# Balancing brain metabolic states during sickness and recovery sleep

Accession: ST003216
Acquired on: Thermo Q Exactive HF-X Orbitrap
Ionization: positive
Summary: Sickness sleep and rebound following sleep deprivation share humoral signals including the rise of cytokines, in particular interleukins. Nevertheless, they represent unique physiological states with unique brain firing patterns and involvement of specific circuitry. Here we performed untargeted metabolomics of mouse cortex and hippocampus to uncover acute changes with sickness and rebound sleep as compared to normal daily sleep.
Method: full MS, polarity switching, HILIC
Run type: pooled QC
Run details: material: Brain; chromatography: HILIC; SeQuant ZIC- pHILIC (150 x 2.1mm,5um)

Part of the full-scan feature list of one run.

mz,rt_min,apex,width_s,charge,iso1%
420.7512,16.20,7.2e5,7,-,-
260.8575,16.20,5.1e5,8,-,-
390.7687,16.20,3.7e5,6,-,-
340.8037,16.20,3.5e5,6,-,-
382.7955,16.20,3.5e5,6,-,-
476.7181,16.20,3.2e5,6,-,-
606.7523,16.20,2.9e5,6,-,-
422.7493,16.20,2.7e5,6,-,-
520.7076,16.20,2.7e5,4,-,-
314.8184,16.20,2.7e5,8,-,-
216.8678,16.22,4.2e6,8,-,-
298.8133,16.22,4.1e6,9,-,-
300.8114,16.22,9.9e5,9,-,-
218.8658,16.22,7.4e5,10,-,-
360.8135,16.22,5.5e5,9,-,-
350.7763,16.22,5.5e5,9,-,-
558.6634,16.22,3.9e5,6,-,-
422.8139,16.22,3.7e5,7,-,-
406.7428,16.22,3.7e5,9,-,-
522.7702,16.22,3.1e5,8,-,-
624.7247,16.22,2.6e5,6,-,-
354.7795,16.24,1.3e6,9,-,-
436.7253,16.24,9.3e5,10,-,-
198.9228,16.24,4.8e5,18,-,-
398.7695,16.24,4.8e5,10,-,-
356.7776,16.24,4.7e5,10,-,-
438.7232,16.24,4.2e5,8,-,-
492.6916,16.24,3.8e5,10,-,-
176.8556,16.24,3.7e5,8,-,-
574.6373,16.24,3.6e5,8,-,-
460.7697,16.24,3.0e5,9,-,-
498.7255,16.24,2.7e5,8,-,-
660.6822,16.24,2.6e5,11,-,-
251.0541,16.26,5.2e5,23,-,-
622.7263,16.26,5.0e5,11,-,-
140.9175,16.28,8.6e5,11,-,-
414.7434,16.28,7.3e5,12,-,-
79.9897,16.30,5.3e6,16,1,2
232.8417,16.30,3.5e6,10,-,-
338.8317,16.30,3.2e6,11,1,3
370.7536,16.30,2.4e6,11,-,-
276.8313,16.30,1.6e6,11,-,-
438.7878,16.30,1.3e6,10,-,-
238.8756,16.30,1.2e6,11,-,-
180.8715,16.30,1.1e6,11,-,-
234.8398,16.30,9.4e5,10,-,-
638.7002,16.30,9.0e5,11,-,-
538.7443,16.30,6.5e5,11,-,-
378.7856,16.30,6.2e5,11,-,-
508.6660,16.30,5.7e5,10,-,-
590.6112,16.30,4.4e5,10,-,-
540.7420,16.30,3.5e5,10,-,-
318.7835,16.30,3.4e5,11,-,-
98.9258,16.30,3.3e5,11,-,-
776.6114,16.30,3.2e5,10,-,-
240.8737,16.30,2.8e5,10,-,-
614.6555,16.30,2.6e5,10,-,-
376.7875,16.31,1.5e6,11,-,-
452.6992,16.31,1.3e6,11,-,-
372.7517,16.31,8.8e5,11,-,-
676.6562,16.31,5.3e5,11,1,27
640.6981,16.31,4.7e5,12,-,-
232.0403,16.31,4.5e5,20,-,-
278.8295,16.31,4.4e5,11,-,-
440.7859,16.31,4.4e5,11,-,-
277.0947,16.31,3.8e5,28,-,-
592.6092,16.31,3.1e5,11,-,-
243.9805,16.33,1.0e6,18,-,-
292.8367,16.33,9.3e5,19,-,-
476.7438,16.33,7.4e5,11,-,-
454.6971,16.33,7.1e5,11,-,-
252.0494,16.33,4.3e5,19,-,-
514.6998,16.33,4.3e5,12,-,-
176.8571,16.33,3.8e5,8,-,-
552.6555,16.33,3.2e5,10,-,-
478.7416,16.33,3.1e5,11,-,-
416.7414,16.33,3.1e5,11,-,-
390.7947,16.35,8.1e5,18,-,-
576.6999,16.35,4.8e5,11,1,33
94.9224,16.35,4.5e5,8,-,-
94.9367,16.35,2.9e5,7,-,-
510.6638,16.35,2.9e5,10,-,-
136.0618,16.37,2.1e6,11,-,-
366.7502,16.37,1.0e6,16,-,-
422.7166,16.37,5.1e5,15,-,-
628.6630,16.37,2.7e5,9,1,60
504.6623,16.39,3.9e5,15,-,-
368.7484,16.39,3.4e5,16,-,-
690.6631,16.39,3.3e5,14,-,-
466.7065,16.39,3.1e5,14,-,-
490.7511,16.41,6.8e5,17,-,-
590.7072,16.41,3.9e5,15,-,-
428.7506,16.41,2.9e5,16,-,-
492.7488,16.41,2.8e5,15,-,-
290.8386,16.45,4.5e6,20,-,-
328.7944,16.45,2.1e6,17,-,-
642.6705,16.45,4.1e5,9,-,-
135.1015,16.47,2.8e6,19,-,-
254.8809,16.47,9.8e5,24,-,-
542.7142,16.47,8.4e5,9,-,-
330.7925,16.47,5.7e5,18,-,-
506.7562,16.47,3.9e5,9,-,-
544.7119,16.47,3.4e5,8,-,-
504.7582,16.48,1.3e6,8,-,-
718.6777,16.48,3.4e5,7,-,-
756.6338,16.48,2.7e5,6,-,-
104.0706,16.50,2.7e6,10,-,-
466.8024,16.50,1.9e6,8,-,-
274.8646,16.50,1.6e6,10,-,-
526.7401,16.50,6.4e5,8,-,-
680.7218,16.50,5.7e5,7,-,-
468.8001,16.50,3.9e5,8,-,-
642.7662,16.52,9.0e5,8,-,-
488.7841,16.52,8.9e5,9,-,-
664.7480,16.52,5.7e5,8,-,-
702.7041,16.52,3.6e5,8,-,-
818.7298,16.52,3.0e5,9,-,-
114.0662,16.54,3.7e6,54,-,-
428.8465,16.54,2.9e6,10,1,3
450.8283,16.54,1.3e6,10,-,-
626.7922,16.54,8.8e5,9,-,-
144.9274,16.54,3.8e5,11,-,-
472.8103,16.54,3.8e5,9,-,-
176.9667,16.54,3.8e5,14,-,-
296.8465,16.54,3.0e5,9,-,-
236.9089,16.56,2.8e6,16,-,-
604.8102,16.56,1.0e6,10,-,-
780.7740,16.56,4.0e5,10,-,-
648.7742,16.56,2.7e5,10,-,-
132.1019,16.58,2.6e6,5,-,-
412.8725,16.58,2.1e6,20,1,3
566.8544,16.58,1.1e6,41,-,-
216.9252,16.58,7.9e5,36,-,-
258.8908,16.58,4.5e5,14,-,-
802.7567,16.58,2.8e5,11,-,-
104.0705,16.60,4.3e6,6,-,-
217.9977,16.60,3.9e6,14,-,-
122.0811,16.60,2.9e6,33,-,-
390.8906,16.60,2.8e6,29,-,-
434.8547,16.60,5.7e5,16,-,-
610.8183,16.60,4.4e5,17,-,-
194.0845,16.62,3.8e6,9,-,-
135.1015,16.63,3.1e6,11,-,-
588.8364,16.63,1.3e6,24,-,-
786.7828,16.63,3.1e5,19,-,-
217.1070,16.65,2.4e6,63,-,-
742.8182,16.65,7.9e5,50,-,-
217.9977,16.67,4.2e6,15,1,4
764.8009,16.67,5.7e5,28,-,-
147.0764,16.67,2.8e5,129,-,-
114.0662,16.69,3.9e6,15,-,-
396.8986,16.69,9.7e5,47,-,-
104.0705,16.71,5.1e6,14,-,-
132.1019,16.71,2.4e6,9,-,-
136.0618,16.71,2.2e6,67,-,-
220.9350,16.73,9.6e5,38,-,-
130.0499,16.75,3.0e6,83,-,-
158.9607,16.77,1.9e6,28,-,-
135.1015,16.78,2.8e6,6,-,-
280.9934,16.80,8.4e5,157,-,-
308.0907,16.80,6.9e5,150,1,16
194.0845,16.82,4.2e6,14,-,-
572.8624,16.82,9.2e5,43,-,-
176.9896,16.82,6.0e5,19,-,-
212.0889,16.82,3.8e5,23,-,-
748.8275,16.84,3.8e5,42,-,-
135.1015,16.86,3.1e6,8,-,-
86.0600,16.86,1.3e6,92,-,-
176.9666,16.86,5.9e5,29,-,-
132.1019,16.88,2.3e6,6,-,-
176.9513,16.88,5.6e5,34,-,-
176.9909,16.88,5.5e5,15,-,-
194.0845,16.90,4.4e6,7,-,-
217.9977,16.90,4.0e6,7,-,-
212.0894,16.94,3.8e5,21,-,-
129.1273,16.97,3.0e5,214,-,-
135.1015,16.99,2.8e6,9,-,-
132.1019,16.99,2.3e6,15,-,-
122.0811,17.01,2.8e6,8,-,-
196.0020,17.01,4.0e5,151,-,-
212.1209,17.01,3.4e5,34,-,-
214.9269,17.03,4.6e6,30,-,-
176.9672,17.03,6.4e5,28,-,-
352.9246,17.03,2.6e5,15,-,-
352.9221,17.05,3.1e5,39,-,-
193.9927,17.05,2.8e5,34,-,-
135.1015,17.07,2.7e6,6,-,-
374.9167,17.10,4.8e6,133,-,-
550.8805,17.10,2.8e6,109,-,-
98.9841,17.10,1.0e6,15,-,-
726.8458,17.10,9.1e5,116,-,-
111.0804,17.10,3.8e5,287,-,-
220.1819,17.10,3.4e5,30,-,-
114.0662,17.12,3.6e6,34,-,-
171.1128,17.14,2.9e6,32,-,-
176.9742,17.14,1.3e6,9,-,-
212.0981,17.14,1.1e6,5,-,-
176.9771,17.14,4.1e5,14,-,-
122.0811,17.16,2.8e6,8,-,-
104.0705,17.18,4.6e6,30,-,-
176.9897,17.18,6.0e5,26,-,-
135.1015,17.20,2.8e6,8,-,-
98.9841,17.20,1.0e6,8,-,-
902.8098,17.22,3.8e5,77,-,-
194.0019,17.22,3.0e5,43,-,-
130.0498,17.24,2.5e6,14,-,-
119.0855,17.24,3.3e5,157,-,-
132.1019,17.27,2.3e6,18,-,-
176.9668,17.27,6.5e5,24,-,-
135.1015,17.29,3.0e6,25,-,-
122.0811,17.29,2.6e6,7,-,-
212.0890,17.29,4.1e5,21,-,-
86.0600,17.33,1.4e6,16,-,-
122.0811,17.39,2.6e6,12,-,-
176.9898,17.39,5.7e5,15,-,-
177.9745,17.42,9.5e5,150,-,-
194.0029,17.42,2.8e5,103,-,-
115.0753,17.44,1.2e6,204,-,-
178.9753,17.44,9.4e5,77,-,-
124.0968,17.46,2.4e6,91,-,-
158.9606,17.46,2.4e6,44,-,-
136.0216,17.46,1.4e6,72,-,-
354.9389,17.48,9.4e5,139,-,-
574.8261,17.48,4.0e5,116,-,-
176.9667,17.50,6.2e5,34,-,-
132.1019,17.52,2.5e6,8,-,-
212.0896,17.59,4.1e5,29,-,-
122.0811,17.63,2.6e6,7,-,-
132.1019,17.63,2.3e6,11,-,-
118.0862,17.65,6.2e6,10,-,-
104.0706,17.65,4.6e6,16,-,-
369.9614,17.67,9.5e5,144,-,-
176.9512,17.67,5.3e5,47,-,-
530.9029,17.67,3.1e5,90,-,-
135.1015,17.76,3.0e6,14,-,-
104.0705,17.78,4.3e6,11,-,-
98.9841,17.80,1.1e6,38,-,-
178.9754,17.80,1.0e6,79,-,-
176.9667,17.82,6.7e5,41,-,-
212.0894,17.82,4.1e5,24,-,-
193.9927,17.82,2.6e5,32,-,-
132.1019,17.84,2.1e6,5,-,-
352.9221,17.84,3.5e5,42,-,-
122.0811,17.86,2.4e6,6,-,-
136.0618,17.86,2.1e6,26,-,-
195.0878,17.86,3.8e5,176,-,-
904.7714,17.86,3.5e5,65,-,-
114.0662,17.89,3.6e6,20,-,-
86.0600,17.91,1.3e6,45,-,-
104.0705,17.99,4.6e6,29,-,-
122.0811,17.99,2.6e6,11,-,-
212.0896,18.01,5.1e5,32,-,-
212.1193,18.01,4.0e5,133,-,-
176.9748,18.02,6.3e5,36,-,-
132.1019,18.04,2.4e6,10,-,-
177.0544,18.04,1.0e6,411,-,-
212.0894,18.04,4.3e5,30,-,-
728.8061,18.06,5.2e5,94,-,-
176.9757,18.08,7.7e5,112,-,-
352.9476,18.08,3.5e5,133,-,-
194.0030,18.08,3.0e5,65,-,-
124.0968,18.14,2.2e6,6,-,-
135.1015,18.16,2.9e6,5,-,-
122.0811,18.16,2.5e6,10,-,-
176.9524,18.16,5.9e5,65,-,-
212.0706,18.16,3.8e5,15,-,-
152.1281,18.18,1.8e6,184,-,-
212.1024,18.18,3.5e5,18,-,-
352.9244,18.18,3.1e5,17,-,-
176.9533,18.19,4.4e5,25,-,-
132.1019,18.21,2.3e6,11,-,-
199.9871,18.23,1.2e6,149,-,-
194.0845,18.25,4.8e6,82,-,-
119.0854,18.25,3.0e5,5,-,-
880.8261,18.27,7.4e5,117,-,-
176.9671,18.27,6.3e5,44,-,-
176.9736,18.29,1.1e6,6,-,-
214.0907,18.34,2.6e6,166,-,-
132.1019,18.34,2.5e6,34,-,-
124.0870,18.34,8.4e5,20,-,-
158.9607,18.36,2.2e6,42,-,-
136.0618,18.36,2.1e6,3,-,-
415.9306,18.36,3.2e5,144,-,-
98.9842,18.38,1.1e6,71,-,-
152.1281,18.40,1.6e6,5,-,-
130.0499,18.42,3.4e6,26,-,-
122.0811,18.44,2.7e6,20,-,-
176.9771,18.44,3.3e5,10,-,-
529.9023,18.44,3.2e5,131,-,-
214.0991,18.46,4.4e5,165,-,-
704.8623,18.49,2.0e6,136,1,7
552.8443,18.49,1.5e6,131,-,-
411.9174,18.49,4.0e5,135,-,-
352.9218,18.49,3.5e5,17,-,-
104.0706,18.51,4.5e6,11,-,-
130.0499,18.51,4.5e6,10,-,-
86.0600,18.51,1.4e6,36,-,-
176.9670,18.51,6.3e5,25,-,-
213.0947,18.51,3.3e5,164,-,-
136.0618,18.53,2.3e6,19,-,-
212.1010,18.55,5.2e5,131,-,-
176.9669,18.57,5.3e5,16,-,-
119.0855,18.61,3.5e5,27,-,-
158.9607,18.63,2.6e6,23,-,-
176.0555,18.63,2.2e6,38,-,-
143.1067,18.63,1.5e6,209,1,10
199.1692,18.63,9.3e5,263,-,-
550.8681,18.63,8.9e5,140,-,-
176.9758,18.63,6.4e5,44,-,-
728.8222,18.63,5.3e5,60,-,-
536.8844,18.63,4.6e5,132,-,-
257.9775,18.63,3.7e5,150,-,-
193.9937,18.63,3.3e5,17,-,-
157.1223,18.64,5.6e5,265,-,-
374.9046,18.64,4.7e5,142,-,-
185.1536,18.64,3.2e5,125,-,-
217.1797,18.64,3.0e5,141,-,-
122.0811,18.66,2.5e6,7,-,-
392.9146,18.66,2.9e5,130,-,-
176.9666,18.68,6.1e5,28,-,-
552.8567,18.72,1.4e6,90,-,-
904.7847,18.72,3.2e5,35,-,-
195.0012,18.74,4.2e5,156,-,-
97.0648,18.74,2.7e5,201,-,-
136.0618,18.76,2.1e6,6,-,-
259.9662,18.76,6.8e5,118,-,-
213.0983,18.78,4.4e6,167,-,-
122.0811,18.78,2.3e6,9,-,-
376.8928,18.78,1.1e6,101,-,-
176.9772,18.78,3.2e5,27,-,-
86.0600,18.81,1.3e6,16,-,-
135.1015,18.85,3.2e6,46,-,-
124.0968,18.85,2.3e6,243,-,-
88.0393,18.87,3.1e5,60,-,-
235.9663,18.89,1.4e6,117,-,-
239.1389,18.91,3.2e6,182,-,-
393.9196,18.91,5.0e5,68,-,-
176.0554,18.93,3.2e6,16,1,6
134.0448,18.93,9.1e5,61,-,-
158.0448,18.93,5.6e5,54,-,-
111.1168,18.95,8.0e5,182,-,-
176.9899,18.95,4.6e5,8,-,-
198.0972,18.95,3.0e5,29,-,-
152.1281,18.96,1.9e6,34,-,-
394.8910,18.96,7.5e5,153,-,-
132.1019,18.98,2.2e6,9,-,-
212.1026,18.98,2.9e5,21,-,-
104.0706,19.00,4.8e6,70,-,-
114.0662,19.00,3.9e6,120,-,-
136.0618,19.00,2.5e6,105,-,-
148.0604,19.00,6.2e5,86,-,-
212.0895,19.00,5.1e5,41,-,-
212.0998,19.02,4.9e5,41,-,-
84.0444,19.04,7.2e5,20,-,-
253.9643,19.04,3.2e5,119,-,-
130.0499,19.06,5.4e6,38,1,5
136.0215,19.06,1.4e6,342,-,-
129.0910,19.06,9.2e5,197,-,-
271.9748,19.06,3.4e5,31,-,-
86.0600,19.08,1.3e6,298,-,-
123.0403,19.08,4.7e5,165,-,-
119.0396,19.08,4.2e5,41,-,-
398.8748,19.08,3.5e5,26,-,-
113.0597,19.08,3.4e5,183,-,-
141.0910,19.10,4.2e5,158,-,-
126.0550,19.12,3.5e5,88,-,-
143.0396,19.13,5.1e5,59,-,-
416.8728,19.13,3.6e5,22,-,-
122.0811,19.19,2.6e6,40,-,-
212.0903,19.19,3.3e5,19,-,-
220.9350,19.25,7.5e5,22,-,-
194.1175,19.25,4.8e5,191,-,-
201.1485,19.25,3.7e5,14,-,-
132.1019,19.27,2.9e6,35,1,6
254.9483,19.27,6.4e5,52,-,-
236.9089,19.27,2.9e5,23,-,-
276.9303,19.29,5.9e5,23,-,-
236.9378,19.29,4.5e5,87,-,-
276.1956,19.30,6.2e6,13,1,15
488.3942,19.30,4.0e6,10,1,24
161.0961,19.30,8.5e5,19,-,-
223.0635,19.30,8.1e5,17,-,-
234.1851,19.30,7.2e5,13,1,20
280.1621,19.30,4.7e5,55,-,-
447.3464,19.30,2.8e5,10,-,-
544.4568,19.32,5.7e6,10,1,30
355.2839,19.32,5.1e6,9,1,20
327.2527,19.32,4.1e6,10,1,17
663.4530,19.32,2.0e6,8,1,40
383.3151,19.32,1.5e6,10,1,25
228.1958,19.32,1.3e6,11,1,10
391.2838,19.32,5.8e5,26,1,27
680.4795,19.32,5.4e5,8,1,50
419.3151,19.32,5.1e5,13,1,29
275.1752,19.32,5.1e5,10,-,-
191.0855,19.32,4.6e5,11,-,-
220.1331,19.32,3.5e5,13,-,-
310.2010,19.32,3.1e5,10,-,-
521.3807,19.32,2.8e5,11,-,-
272.2581,19.32,2.6e5,11,-,-
